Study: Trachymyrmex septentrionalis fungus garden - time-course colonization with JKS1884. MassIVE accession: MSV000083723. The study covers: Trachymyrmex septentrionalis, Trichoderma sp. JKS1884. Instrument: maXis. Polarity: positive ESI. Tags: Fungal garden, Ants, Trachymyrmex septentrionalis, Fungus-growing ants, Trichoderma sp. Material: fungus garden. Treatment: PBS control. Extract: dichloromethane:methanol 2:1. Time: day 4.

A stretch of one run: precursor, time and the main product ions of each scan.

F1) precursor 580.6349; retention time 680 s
Medium, 5-30%	95.0895,135.0808,217.1438,267.2571,268.3044,269.3100,270.3081,282.3123,284.3300,296.3343,323.3329,324.3595,408.4741,539.4232,578.3635
Tall, above 30% of base peak	300.3272,578.6501,580.6394

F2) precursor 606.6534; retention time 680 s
Short, below 5%	95.0926,151.0723,234.0776,237.1025,267.2679,282.3219,284.3028,284.3352,294.3101,326.3803,352.3525,354.3730,356.3979,436.4821,520.6118,604.6337,604.6804
Medium, 5-30%	296.3266,323.3391,352.3893,370.3681
Tall, above 30% of base peak	606.6539

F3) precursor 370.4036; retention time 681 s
Short, below 5%	212.2343,254.2787,254.2987,284.3286,370.4048
Medium, 5-30%	283.3225,301.3241
Tall, above 30% of base peak	282.3122,300.3253,368.4266

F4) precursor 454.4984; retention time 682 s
Short, below 5%	170.1548,198.2131,217.2240,228.2755,268.2990,285.3312,298.3085,300.2711
Medium, 5-30%	200.2325,282.3177,284.3291,300.3242,340.3855
Tall, above 30% of base peak	452.5168

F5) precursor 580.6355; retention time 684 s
Short, below 5%	268.2603,270.2763,324.3310,326.3646,340.3934,356.4010
Medium, 5-30%	256.2723,268.2989,282.3167,295.2986,296.3006,296.3329,297.3375,300.3273,323.3254,324.3614,325.3706,352.3958,562.6244,577.6500
Tall, above 30% of base peak	578.6209,580.6360

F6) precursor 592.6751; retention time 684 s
Short, below 5%	340.3937,356.3872,589.5490,590.6575
Tall, above 30% of base peak	592.6735

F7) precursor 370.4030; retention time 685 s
Short, below 5%	100.1144,198.2235,326.3757
Medium, 5-30%	156.1760,268.2991,283.3191,284.3322,301.3318,370.4042
Tall, above 30% of base peak	282.3145,300.3257,368.4222

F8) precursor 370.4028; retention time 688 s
Short, below 5%	114.1272,128.1405,170.1905,226.2548,285.3268,338.3722
Medium, 5-30%	212.2368,268.3033,283.3197,284.3287,301.3283,370.3986
Tall, above 30% of base peak	282.3158,300.3264,368.4225

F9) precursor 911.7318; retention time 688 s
Medium, 5-30%	449.2868,629.4767,656.5079,658.5151,741.6020,769.5929,781.6235,894.7292,895.7325
Tall, above 30% of base peak	335.2213,461.3569,783.6098,784.6094,821.6325,822.6266,823.6404,824.6466,891.7124,892.7173,893.7222,909.7090,911.7302

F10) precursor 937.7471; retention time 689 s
Medium, 5-30%	317.2094,475.3010,655.5057,682.5128,684.5358,767.6155,795.6081,805.5999,807.6144,850.6755,917.7330,918.7175,920.7532,921.7484
Tall, above 30% of base peak	335.2176,487.3699,808.6558,847.6461,849.6631,919.7336,935.7296,937.7443

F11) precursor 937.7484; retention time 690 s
Medium, 5-30%	485.3658,683.5059,795.6053,809.6444,934.7263
Tall, above 30% of base peak	335.2210,403.2818,487.3774,655.4956,697.5339,767.6210,781.5929,808.6450,847.6487,848.6371,849.6604,850.6498,917.7210,919.7249,920.7448,935.7366,937.7453

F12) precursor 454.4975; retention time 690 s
Short, below 5%	167.0051,209.1086,228.2668,254.2879,261.0868,285.3417,338.3724
Medium, 5-30%	240.2675,282.3124,284.3274,300.3247
Tall, above 30% of base peak	452.5184

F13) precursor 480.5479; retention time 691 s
Short, below 5%	113.1021,200.2036,201.2031,228.2141,228.2396,228.2689,256.2648,256.2973,282.3130,298.3152,300.3344,323.1367,324.2578,328.3659,340.3932,341.4011,352.3937,354.3738,357.3950,478.5342
Medium, 5-30%	356.3865
Tall, above 30% of base peak	480.5478

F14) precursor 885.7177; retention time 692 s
Short, below 5%	377.2604,449.2894,502.3547,573.3709,573.4844,574.4888,645.5108,756.5978
Medium, 5-30%	207.0998,501.3555,551.5047,759.6004,798.6369,869.7017,885.7254
Tall, above 30% of base peak	757.5965,758.5949

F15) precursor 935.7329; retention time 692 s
Medium, 5-30%	485.3591,487.3825,637.4736,655.4963,682.5106,684.5318,697.5493,795.6242,806.6036,808.6536,809.6412,918.7302
Tall, above 30% of base peak	335.2176,805.5973,847.6415,848.6519,849.6574,850.6635,917.7262,919.7431,933.7170,935.7370

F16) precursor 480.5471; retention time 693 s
Short, below 5%	114.1370,200.1606,201.2038,218.0227,228.2329,228.2734,230.2367,237.1158,237.2502,256.2613,256.2977,257.2958,258.3090,300.3357,328.3560,338.3640,352.3695,357.1794,394.4133,478.5447
Medium, 5-30%	356.3905
Tall, above 30% of base peak	480.5486

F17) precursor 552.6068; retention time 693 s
Short, below 5%	109.1116,216.2325,241.2675,268.3039,324.3582,535.6138
Medium, 5-30%	267.2675,268.2691,282.3221,284.3290,286.3374,297.3388,298.3380,300.2960,300.3294,338.3805,357.3858,534.5878
Tall, above 30% of base peak	296.3315,356.3875,550.6213,552.6053

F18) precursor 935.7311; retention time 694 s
Medium, 5-30%	317.2029,335.2198,485.3595,637.4820,655.4811,695.5123,767.6165,807.6005,807.6407,808.6526,809.6280,850.6644,918.7307,919.7318,933.7017
Tall, above 30% of base peak	805.6027,806.6028,847.6429,848.6427,849.6608,917.7208,935.7320

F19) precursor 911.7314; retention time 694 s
Medium, 5-30%	335.2197,449.2860,541.3864,577.5132,656.4958,658.5004,671.5153,727.5728,741.5982,779.6158,780.6208,781.6222,782.6422,822.6296,823.6392,892.7090,893.7246,909.7199
Tall, above 30% of base peak	783.6151,784.6165,821.6271,911.7425

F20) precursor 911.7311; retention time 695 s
Medium, 5-30%	335.2194,377.2672,461.3590,629.4838,669.5029,671.5216,779.6145,782.6400,785.6152,797.6354,821.6217,822.6295,823.6396,824.6473,891.7042,893.7301,909.7227
Tall, above 30% of base peak	780.6257,781.6324,783.6150,784.6168,911.7318

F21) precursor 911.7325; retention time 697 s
Medium, 5-30%	253.0690,335.2215,377.2682,447.3445,597.4814,599.4924,629.4746,656.4933,658.5135,671.5230,779.6108,781.6285,782.6323,785.6194,821.6379,822.6364,893.7105,909.7228,911.7291
Tall, above 30% of base peak	780.6253,783.6169,784.6176

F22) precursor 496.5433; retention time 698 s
Short, below 5%	283.3224,352.3838
Medium, 5-30%	282.3116,301.3271
Tall, above 30% of base peak	300.3250,494.5650

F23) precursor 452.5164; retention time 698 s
Short, below 5%	190.8706,198.2145,200.2367,228.2654,272.2994,282.3134,310.3418,328.3541,338.3775,349.1805,367.4148
Medium, 5-30%	284.3348,300.3253
Tall, above 30% of base peak	452.5169

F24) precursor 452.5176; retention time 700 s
Short, below 5%	175.1223,200.2379,201.2465,239.0845,282.3262,285.3402,301.3372,310.3467,329.3813,340.3707,366.4039,367.4005,389.3188
Medium, 5-30%	284.3246,300.3239
Tall, above 30% of base peak	452.5175

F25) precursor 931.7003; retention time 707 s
Medium, 5-30%	317.2125,601.5187,651.4633,653.4744,682.5074,762.5839,766.6028,795.6003,805.5923,806.6290,845.6149,848.6458,914.6959,917.7087,917.7450,918.7292
Tall, above 30% of base peak	335.2155,843.6133,844.6127,847.6432,913.6771,931.7036

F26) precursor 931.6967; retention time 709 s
Medium, 5-30%	247.1293,277.2177,317.2050,525.3942,599.5088,601.5361,653.4651,682.5096,803.6146,805.6049,914.6964,918.7263
Tall, above 30% of base peak	335.2169,802.6027,806.6392,807.6125,843.6131,844.6069,847.6414,913.6880,917.7287,931.7098

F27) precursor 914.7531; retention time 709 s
Medium, 5-30%	240.0575,336.2268,461.3579,489.3908,601.5224,631.4878,673.5483,773.6251,781.5927,781.6306,784.6063,785.6138,825.6491,826.6609,897.7408,898.7346,911.7100,914.7540
Tall, above 30% of base peak	335.2179,782.6058,783.6101,895.7379

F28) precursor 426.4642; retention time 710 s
Short, below 5%	371.4204
Medium, 5-30%	123.0444,184.1954,268.2930,272.2914,273.3015,282.3135,283.3255,296.3287,300.3233,301.3280,310.3452,340.3932,341.3924,357.3926,408.4211
Tall, above 30% of base peak	338.3786,339.3792,356.3839,424.4830,426.4695

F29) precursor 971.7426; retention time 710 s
Medium, 5-30%	265.1410,281.1347,303.2350,353.1613,365.1605,403.2787,448.2780,449.2696,487.3759,515.3730,545.3844,559.3919,562.3751,575.3921,585.4105,601.5189,623.4872,701.4780,905.7452
Tall, above 30% of base peak	903.7424,904.7387,971.7446

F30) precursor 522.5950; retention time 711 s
Short, below 5%	109.1043,118.9724,209.0098,217.0327,226.2471,233.1349,237.0668,268.2683,282.3177,298.3438,328.3533,356.3846,363.2154,520.3604,520.5201
Medium, 5-30%	268.3004,269.2984,270.2921,270.3173,296.3285,520.5751
Tall, above 30% of base peak	522.5947
